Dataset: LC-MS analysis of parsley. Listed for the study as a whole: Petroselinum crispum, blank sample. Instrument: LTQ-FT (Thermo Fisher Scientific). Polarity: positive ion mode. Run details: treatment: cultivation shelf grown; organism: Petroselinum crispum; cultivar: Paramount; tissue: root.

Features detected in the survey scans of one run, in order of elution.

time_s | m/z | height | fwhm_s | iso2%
1054 | 700.2863 | 3.8e4 | 180 | -
1086 | 614.3574 | 3.0e4 | 16 | -
1088 | 524.1969 | 7.9e4 | 103 | -
1090 | 359.1738 | 3.0e4 | 122 | -
1092 | 862.3546 | 4.0e4 | 58 | -
1094 | 522.2062 | 4.7e4 | 68 | -
1098 | 487.2130 | 5.3e4 | 172 | -
1102 | 379.0998 | 7.0e4 | 156 | -
1104 | 719.2367 | 6.9e4 | 139 | -
1149 | 470.2229 | 5.3e4 | 62 | -
1185 | 522.2026 | 2.9e4 | 20 | -
1219 | 648.2273 | 1.2e5 | 7 | -
1219 | 263.0872 | 1.2e5 | 7 | -
1219 | 638.2136 | 7.1e4 | 7 | -
1219 | 621.1868 | 5.9e4 | 7 | -
1219 | 964.8268 | 4.3e4 | 18 | -
1219 | 614.3395 | 3.5e4 | 12 | -
1219 | 750.2052 | 3.1e4 | 20 | -
1219 | 691.1283 | 3.0e4 | 16 | -
1219 | 552.9079 | 3.0e4 | 7 | -
1219 | 614.7417 | 3.0e4 | 18 | -
1219 | 536.1601 | 3.0e4 | 5 | -
1219 | 747.0875 | 2.9e4 | 20 | -
1219 | 560.3211 | 2.8e4 | 18 | -
1221 | 193.0340 | 4.6e4 | 5 | -
1221 | 517.7171 | 4.0e4 | 18 | -
1221 | 500.1177 | 3.5e4 | 7 | -
1221 | 562.9531 | 3.3e4 | 18 | -
1221 | 516.9727 | 3.1e4 | 18 | -
1221 | 691.1332 | 2.9e4 | 28 | -
1223 | 437.9724 | 1.0e5 | 14 | -
1223 | 438.9802 | 8.3e4 | 14 | 12
1223 | 324.1286 | 7.1e4 | 11 | -
1223 | 402.0874 | 4.8e4 | 9 | -
1223 | 601.0457 | 4.3e4 | 11 | -
1223 | 210.0600 | 4.2e4 | 9 | -
1223 | 614.3293 | 4.2e4 | 9 | -
1223 | 321.0927 | 3.7e4 | 7 | -
1223 | 552.9002 | 3.6e4 | 11 | -
1223 | 385.0609 | 3.1e4 | 7 | -
1224 | 614.3595 | 3.5e4 | 11 | -
1224 | 691.1518 | 3.5e4 | 11 | -
1224 | 552.9250 | 3.4e4 | 7 | -
1226 | 409.0190 | 8.2e4 | 14 | -
1228 | 550.1973 | 1.3e5 | 18 | 3
1228 | 778.1091 | 5.9e4 | 18 | 16
1228 | 749.1557 | 4.3e4 | 16 | -
1230 | 571.1265 | 4.4e4 | 19 | -
1232 | 587.0904 | 3.3e4 | 29 | 9
1236 | 522.2178 | 3.9e4 | 42 | -
1252 | 487.2131 | 3.7e4 | 165 | -
1262 | 307.0831 | 4.0e4 | 17 | -
1262 | 613.1589 | 3.9e4 | 17 | 14
1280 | 516.2286 | 4.5e4 | 21 | -
1282 | 786.2867 | 8.1e4 | 15 | 9
1282 | 339.0920 | 3.5e4 | 19 | -
1284 | 259.0924 | 5.9e4 | 17 | -
1286 | 423.0897 | 3.9e4 | 23 | 10
1288 | 614.3307 | 3.6e4 | 15 | -
1288 | 691.1194 | 3.1e4 | 24 | -
1291 | 359.1739 | 5.8e4 | 173 | -
1291 | 470.1080 | 4.0e4 | 21 | -
1291 | 552.8950 | 2.9e4 | 25 | -
1293 | 441.1545 | 3.7e4 | 21 | -
1293 | 548.2029 | 3.3e4 | 10 | -
1295 | 417.1963 | 3.5e4 | 17 | -
1295 | 614.3384 | 3.2e4 | 8 | -
1295 | 552.9031 | 3.1e4 | 13 | -
1297 | 379.0998 | 7.1e4 | 177 | 8
1373 | 719.2370 | 6.5e4 | 125 | -
1377 | 812.3757 | 2.9e4 | 64 | -
1379 | 703.2628 | 4.3e4 | 112 | -
1411 | 464.1759 | 6.0e4 | 10 | -
1427 | 502.2488 | 8.4e4 | 13 | -
1430 | 388.1810 | 7.1e4 | 10 | -
1438 | 182.0803 | 4.2e4 | 11 | -
1439 | 182.0807 | 4.8e4 | 17 | -
1441 | 524.1967 | 5.5e4 | 19 | 27
1445 | 660.2124 | 3.4e4 | 21 | 7
1468 | 614.3063 | 2.8e4 | 8 | -
1496 | 394.0556 | 3.2e4 | 11 | -
1498 | 341.1442 | 4.4e4 | 7 | -
1498 | 700.2540 | 3.6e4 | 5 | -
1499 | 363.1261 | 4.0e4 | 13 | -
1501 | 1074.3326 | 1.1e5 | 15 | 18
1501 | 1045.3791 | 9.2e4 | 15 | 22
1501 | 863.3310 | 7.1e4 | 15 | -
1501 | 614.3183 | 6.6e4 | 11 | -
1501 | 549.2392 | 6.3e4 | 7 | -
1501 | 386.2022 | 5.9e4 | 23 | -
1501 | 552.8879 | 5.7e4 | 7 | -
1501 | 691.1061 | 5.6e4 | 21 | -
1501 | 964.8255 | 4.8e4 | 19 | -
1501 | 878.2664 | 4.8e4 | 19 | -
1501 | 870.3250 | 4.8e4 | 15 | -
1501 | 622.2561 | 4.6e4 | 9 | -
1501 | 693.2614 | 4.5e4 | 13 | -
1501 | 502.6267 | 3.8e4 | 9 | -
1501 | 1120.6136 | 3.4e4 | 15 | -
1501 | 1124.1133 | 3.1e4 | 15 | -
1501 | 673.2220 | 2.9e4 | 19 | -
1503 | 379.1001 | 1.1e5 | 23 | 7
1503 | 737.2722 | 1.0e5 | 8 | -
1503 | 1218.4494 | 1.0e5 | 11 | -
1503 | 1038.4481 | 9.4e4 | 15 | 16
1503 | 490.2135 | 9.4e4 | 11 | -
1503 | 830.3518 | 9.3e4 | 11 | -
1503 | 877.8066 | 8.6e4 | 13 | -
1503 | 681.2825 | 7.2e4 | 11 | -
1503 | 962.3948 | 6.3e4 | 8 | -
1503 | 1047.8767 | 6.3e4 | 11 | -
1503 | 1033.3997 | 5.8e4 | 11 | -
1503 | 265.0904 | 5.1e4 | 13 | -
1503 | 813.3246 | 4.9e4 | 11 | -
1503 | 517.7183 | 4.9e4 | 19 | -
1503 | 427.1450 | 4.8e4 | 11 | -
1503 | 519.2120 | 4.6e4 | 19 | -
1503 | 530.1865 | 4.4e4 | 13 | -
1503 | 259.0813 | 4.3e4 | 15 | -
1503 | 962.2460 | 4.3e4 | 19 | -
1503 | 562.9521 | 4.1e4 | 19 | -
1503 | 358.1656 | 3.9e4 | 19 | -
1503 | 562.0731 | 3.7e4 | 19 | -
1503 | 1217.9462 | 3.7e4 | 13 | -
1503 | 516.9747 | 3.6e4 | 19 | -
1503 | 750.2046 | 3.5e4 | 17 | -
1503 | 614.7399 | 3.5e4 | 19 | -
1503 | 967.4186 | 3.5e4 | 19 | -
1503 | 1040.3952 | 3.4e4 | 11 | -
1503 | 843.0975 | 3.3e4 | 21 | -
1503 | 869.3152 | 3.1e4 | 8 | -
1503 | 747.0902 | 3.0e4 | 19 | -
1503 | 561.1966 | 3.0e4 | 19 | -
1503 | 518.4641 | 3.0e4 | 19 | -
1503 | 675.7499 | 3.0e4 | 19 | -
1503 | 394.9202 | 3.0e4 | 10 | -
1503 | 677.0210 | 2.9e4 | 19 | -
1503 | 959.6804 | 2.9e4 | 19 | -
1503 | 560.3231 | 2.9e4 | 23 | -
1505 | 538.1727 | 1.2e5 | 15 | -
1505 | 705.2402 | 1.1e5 | 19 | -
1505 | 700.2562 | 6.1e4 | 11 | -
1505 | 614.3431 | 3.8e4 | 11 | -
1505 | 691.1310 | 3.5e4 | 15 | -
1505 | 552.9099 | 3.2e4 | 10 | -
1507 | 734.1934 | 1.3e5 | 19 | -
1507 | 614.3288 | 3.6e4 | 13 | -
1507 | 707.7378 | 3.3e4 | 15 | -
1507 | 552.8977 | 3.2e4 | 21 | -
1509 | 368.1039 | 3.6e4 | 21 | -
1513 | 756.3137 | 4.4e4 | 16 | -
1524 | 305.1857 | 5.1e4 | 10 | -
1527 | 389.2096 | 5.0e4 | 16 | -
1534 | 383.1445 | 7.3e4 | 13 | -
1538 | 416.1758 | 8.4e4 | 38 | -
1540 | 422.1111 | 1.2e5 | 12 | 5
1566 | 358.1705 | 4.9e4 | 14 | -
1578 | 608.1752 | 4.7e4 | 25 | 6
1580 | 496.1657 | 6.3e4 | 12 | -
1580 | 339.0919 | 4.2e4 | 14 | -
1583 | 416.1758 | 1.1e5 | 14 | -
1606 | 350.0901 | 2.9e4 | 21 | -
1623 | 608.1750 | 1.0e5 | 13 | 4
1642 | 474.1813 | 9.1e4 | 27 | 4
1642 | 411.1130 | 4.0e4 | 25 | -
1648 | 312.1287 | 3.7e4 | 18 | -
1664 | 425.0924 | 8.3e4 | 22 | -
1664 | 471.1342 | 3.4e4 | 20 | -
1668 | 842.3135 | 6.5e4 | 15 | 11
1670 | 393.1156 | 3.7e4 | 17 | -
1670 | 614.3435 | 3.0e4 | 15 | -
1672 | 400.2176 | 3.9e4 | 19 | -
1674 | 295.1022 | 4.5e4 | 15 | -
1674 | 692.8387 | 3.7e4 | 11 | -
1676 | 474.1815 | 8.5e4 | 13 | -
1676 | 515.7623 | 6.4e4 | 11 | -
1676 | 666.2813 | 5.5e4 | 15 | -
1676 | 411.1132 | 3.5e4 | 11 | -
1676 | 614.3327 | 3.1e4 | 9 | -
1688 | 746.2795 | 3.4e4 | 17 | -
1688 | 614.3519 | 3.1e4 | 17 | -
1691 | 515.7623 | 1.0e5 | 9 | -
1693 | 692.8385 | 6.9e4 | 9 | -
1693 | 615.1710 | 4.9e4 | 18 | 17
1695 | 488.1608 | 1.0e5 | 15 | -
1695 | 842.3135 | 6.7e4 | 11 | -
1695 | 295.1022 | 5.2e4 | 11 | -
1695 | 400.2176 | 4.7e4 | 13 | -
1695 | 425.0925 | 4.7e4 | 13 | -
1695 | 762.2239 | 3.4e4 | 11 | -
1695 | 880.2509 | 3.3e4 | 11 | 15
1695 | 733.2705 | 3.1e4 | 13 | -
1695 | 487.2022 | 2.9e4 | 9 | -
1695 | 377.1417 | 2.8e4 | 13 | -
1697 | 527.1057 | 5.7e4 | 42 | -
1697 | 559.1959 | 4.6e4 | 9 | -
1697 | 393.1155 | 4.6e4 | 15 | -
1697 | 726.3127 | 4.1e4 | 11 | -
1697 | 731.2942 | 3.6e4 | 13 | -
1697 | 747.2686 | 3.4e4 | 11 | -
1697 | 736.2712 | 3.2e4 | 9 | -
1707 | 468.1860 | 4.6e4 | 10 | -
1709 | 490.2125 | 4.8e4 | 12 | -
1709 | 638.2646 | 3.6e4 | 10 | -
1713 | 614.3374 | 3.1e4 | 9 | -
1714 | 177.0540 | 4.1e4 | 9 | -
1717 | 305.1857 | 5.0e4 | 14 | -
1717 | 614.3588 | 4.9e4 | 9 | -
1717 | 964.8253 | 4.9e4 | 56 | -
1717 | 519.2120 | 4.6e4 | 58 | -
1717 | 517.7184 | 4.5e4 | 104 | -
1717 | 177.0542 | 4.3e4 | 9 | -
1717 | 962.2460 | 4.3e4 | 56 | -
1717 | 691.1507 | 4.2e4 | 10 | -
1717 | 552.9245 | 4.2e4 | 9 | -
1717 | 562.9521 | 4.0e4 | 58 | -
1717 | 750.2045 | 3.7e4 | 98 | -
1717 | 843.0973 | 3.4e4 | 56 | -
1717 | 967.4183 | 3.3e4 | 56 | -
1717 | 562.0731 | 3.1e4 | 104 | -
1717 | 561.1966 | 3.1e4 | 56 | -
1717 | 516.9748 | 3.1e4 | 104 | -
1717 | 1120.6140 | 3.1e4 | 58 | -
1717 | 614.7398 | 3.0e4 | 60 | -
1717 | 959.6804 | 2.9e4 | 54 | -
1717 | 675.7500 | 2.8e4 | 106 | -
1717 | 560.3230 | 2.8e4 | 56 | -
1718 | 234.1123 | 3.9e4 | 12 | -
1720 | 177.0546 | 3.7e4 | 14 | -
1720 | 614.3686 | 3.7e4 | 6 | -
1720 | 691.1627 | 3.3e4 | 14 | -
1723 | 308.6571 | 6.3e4 | 12 | -
1723 | 614.3398 | 4.1e4 | 7 | -
1723 | 552.9071 | 3.5e4 | 12 | -
1723 | 691.1276 | 3.3e4 | 22 | -
1725 | 455.7046 | 9.3e4 | 12 | -
1726 | 614.3261 | 3.8e4 | 13 | -
1728 | 602.7517 | 8.2e4 | 12 | -
1728 | 642.1084 | 4.3e4 | 15 | 17
1728 | 277.0916 | 4.3e4 | 13 | -
1728 | 543.1551 | 4.2e4 | 10 | -
1728 | 907.2505 | 3.2e4 | 10 | -
1728 | 627.1527 | 3.0e4 | 15 | -
1728 | 613.1549 | 2.8e4 | 15 | -
1730 | 249.0604 | 2.8e4 | 15 | -
1731 | 552.8961 | 3.5e4 | 13 | -
1731 | 691.1139 | 3.5e4 | 15 | -
1731 | 754.2757 | 3.4e4 | 15 | -
1733 | 770.1780 | 5.7e4 | 23 | 11
1735 | 614.3167 | 3.8e4 | 22 | -
1735 | 691.1019 | 3.2e4 | 22 | -
1735 | 552.8880 | 3.0e4 | 44 | -
1736 | 638.2646 | 4.7e4 | 13 | -
1738 | 520.2381 | 5.9e4 | 13 | -
1738 | 614.3512 | 4.4e4 | 11 | -
1738 | 166.0856 | 3.9e4 | 13 | -
1738 | 552.9172 | 3.2e4 | 13 | -
1738 | 677.0210 | 2.8e4 | 58 | -
1741 | 550.2489 | 3.0e4 | 10 | -
1743 | 547.2491 | 4.4e4 | 10 | -
1743 | 166.0859 | 3.2e4 | 18 | -
1743 | 614.3104 | 2.8e4 | 8 | -
1748 | 600.2279 | 4.3e4 | 10 | -
1753 | 606.2233 | 7.1e4 | 10 | -
1755 | 589.1969 | 9.4e4 | 14 | -
1755 | 277.0916 | 3.9e4 | 15 | -
1757 | 455.7045 | 7.0e4 | 10 | -
1757 | 602.7517 | 5.8e4 | 10 | -
1757 | 691.1132 | 3.8e4 | 13 | -
1757 | 308.6571 | 3.8e4 | 8 | -
1763 | 614.3335 | 3.1e4 | 31 | -
1802 | 220.1176 | 5.3e4 | 36 | -
1806 | 220.1179 | 5.5e4 | 22 | -
1827 | 494.1865 | 4.8e4 | 17 | -
1831 | 582.1662 | 2.9e4 | 15 | -
1846 | 339.0920 | 3.9e4 | 28 | -
1870 | 474.2541 | 8.0e4 | 18 | -
1870 | 451.1783 | 3.4e4 | 28 | -
1872 | 467.1522 | 6.1e4 | 28 | 8
1880 | 502.1762 | 7.4e4 | 15 | -
1880 | 425.0924 | 3.4e4 | 15 | -
1895 | 464.1758 | 2.9e4 | 15 | -
1902 | 582.1662 | 6.5e4 | 15 | -
1909 | 474.1729 | 4.6e4 | 15 | -
1919 | 480.2197 | 3.2e4 | 30 | -
1941 | 520.1657 | 3.6e4 | 15 | -
1953 | 413.1411 | 1.1e5 | 23 | -
1955 | 442.1916 | 5.3e4 | 33 | -
1955 | 486.1603 | 3.1e4 | 21 | -
1974 | 480.1708 | 7.4e4 | 15 | -
1976 | 326.1444 | 4.1e4 | 32 | -
1984 | 450.1966 | 6.8e4 | 27 | -
1991 | 468.2337 | 3.8e4 | 11 | -
1997 | 610.2339 | 3.8e4 | 14 | -
1999 | 575.1966 | 6.3e4 | 21 | 5
1999 | 667.2339 | 5.6e4 | 14 | -
2003 | 637.2597 | 9.1e4 | 12 | 6
2007 | 567.2543 | 5.5e4 | 15 | -
2007 | 205.0959 | 4.0e4 | 7 | -
2012 | 797.2965 | 4.1e4 | 22 | 16
2016 | 623.2073 | 3.4e4 | 18 | -
2018 | 614.3432 | 3.7e4 | 14 | -
2018 | 691.1292 | 3.3e4 | 14 | -
2018 | 552.9085 | 3.2e4 | 14 | -
2019 | 595.3734 | 3.2e4 | 30 | -
2021 | 552.9285 | 3.1e4 | 9 | -
2023 | 655.2700 | 1.1e5 | 23 | 7
2023 | 188.0705 | 9.6e4 | 19 | -
2023 | 188.0698 | 7.3e4 | 21 | -
2023 | 409.1866 | 6.2e4 | 14 | -
2023 | 614.3594 | 4.5e4 | 10 | -
2023 | 691.1519 | 3.9e4 | 9 | -
2025 | 589.2056 | 5.9e4 | 25 | -
2025 | 552.9201 | 4.0e4 | 12 | -
2026 | 614.3512 | 4.7e4 | 14 | -
2026 | 687.3325 | 4.2e4 | 16 | -
2026 | 691.1426 | 4.2e4 | 12 | -
2026 | 733.3383 | 3.5e4 | 10 | -
2026 | 817.2651 | 3.4e4 | 14 | -
2026 | 843.0974 | 3.3e4 | 34 | -
2026 | 750.2045 | 3.2e4 | 32 | -
2026 | 561.1967 | 3.1e4 | 36 | -
2028 | 663.2389 | 3.0e4 | 11 | -
2030 | 649.2964 | 5.3e4 | 11 | -
2032 | 416.1184 | 9.4e4 | 32 | -
2032 | 254.0658 | 4.2e4 | 19 | -
2041 | 613.1762 | 4.8e4 | 22 | -
2043 | 538.1764 | 9.2e4 | 14 | -
2043 | 406.1341 | 3.2e4 | 16 | -
2045 | 389.1077 | 3.6e4 | 16 | -
2049 | 254.0659 | 4.3e4 | 13 | -
2049 | 879.2879 | 2.9e4 | 27 | -
2053 | 984.3563 | 3.1e4 | 18 | 15
2055 | 339.0920 | 6.8e4 | 29 | -
2055 | 910.3191 | 5.6e4 | 27 | -
2055 | 893.2925 | 4.4e4 | 27 | -
2055 | 447.1495 | 3.6e4 | 29 | -
2055 | 321.0815 | 3.2e4 | 29 | -
2063 | 538.2128 | 1.1e5 | 22 | -
2063 | 359.1334 | 6.1e4 | 22 | -
2065 | 386.2019 | 5.4e4 | 28 | -
2071 | 436.1811 | 3.2e4 | 17 | -
2073 | 683.2586 | 4.8e4 | 23 | -
2080 | 1094.0094 | 4.2e4 | 13 | -
2080 | 1093.7582 | 3.6e4 | 13 | -
2084 | 318.1182 | 3.8e4 | 31 | -
2090 | 729.2234 | 3.6e4 | 18 | 15
2096 | 531.2071 | 3.4e4 | 22 | -
2096 | 566.2440 | 3.3e4 | 24 | -
2100 | 516.1974 | 6.1e4 | 24 | -
2111 | 721.1640 | 3.4e4 | 21 | -
2115 | 697.2335 | 3.8e4 | 23 | 10
2115 | 323.1964 | 3.6e4 | 25 | -
2117 | 476.2059 | 3.2e4 | 23 | 13
2121 | 478.2215 | 9.7e4 | 21 | 5
2127 | 683.2584 | 3.7e4 | 20 | -
2135 | 682.2547 | 1.3e5 | 22 | -
2135 | 434.2019 | 3.2e4 | 26 | -
2137 | 743.2026 | 2.9e4 | 16 | -
2139 | 337.1756 | 6.4e4 | 26 | -
2141 | 398.2018 | 1.2e5 | 18 | -
2143 | 421.2001 | 3.5e4 | 22 | -
2157 | 379.2702 | 3.3e4 | 15 | -
2159 | 471.2435 | 6.3e4 | 19 | -
2165 | 476.1760 | 1.1e5 | 27 | -
2169 | 661.1972 | 6.6e4 | 22 | -
2169 | 696.2346 | 3.1e4 | 24 | -
2173 | 344.1338 | 1.1e5 | 29 | -
2173 | 665.2287 | 3.8e4 | 18 | -
2173 | 682.2552 | 3.1e4 | 18 | -
2179 | 768.2558 | 6.4e4 | 18 | 8
2179 | 502.2493 | 4.1e4 | 36 | -
2181 | 516.1923 | 2.8e4 | 23 | -
2187 | 541.2613 | 4.5e4 | 19 | -
2189 | 487.1920 | 5.1e4 | 15 | 6
2189 | 473.1903 | 3.4e4 | 13 | -
2191 | 478.1375 | 4.9e4 | 23 | -
2201 | 614.3262 | 2.8e4 | 26 | -
2203 | 727.2076 | 8.8e4 | 19 | 8
2208 | 753.2450 | 6.0e4 | 21 | 9
2208 | 591.1919 | 4.4e4 | 19 | 6
2228 | 480.2437 | 7.7e4 | 35 | 3
2235 | 768.2558 | 8.4e4 | 20 | 6
2235 | 536.1973 | 6.2e4 | 28 | -
2235 | 519.1707 | 4.1e4 | 26 | -
2235 | 751.2292 | 3.7e4 | 20 | -
2238 | 659.8188 | 4.9e4 | 12 | -
2242 | 822.3389 | 1.2e5 | 14 | 13
2252 | 534.1817 | 3.5e4 | 24 | -
2256 | 697.1610 | 9.8e4 | 18 | 7
2256 | 356.1161 | 6.0e4 | 16 | -
2262 | 553.2756 | 7.0e4 | 18 | -
2266 | 478.1918 | 5.7e4 | 25 | -
2274 | 783.2338 | 4.8e4 | 22 | 10
2284 | 566.2078 | 6.0e4 | 26 | -
2286 | 380.1913 | 3.0e4 | 18 | -
2288 | 727.1711 | 1.3e5 | 18 | 9
2292 | 915.3508 | 4.2e4 | 16 | 22
2294 | 570.2178 | 7.6e4 | 47 | -
2294 | 373.1281 | 3.3e4 | 31 | -
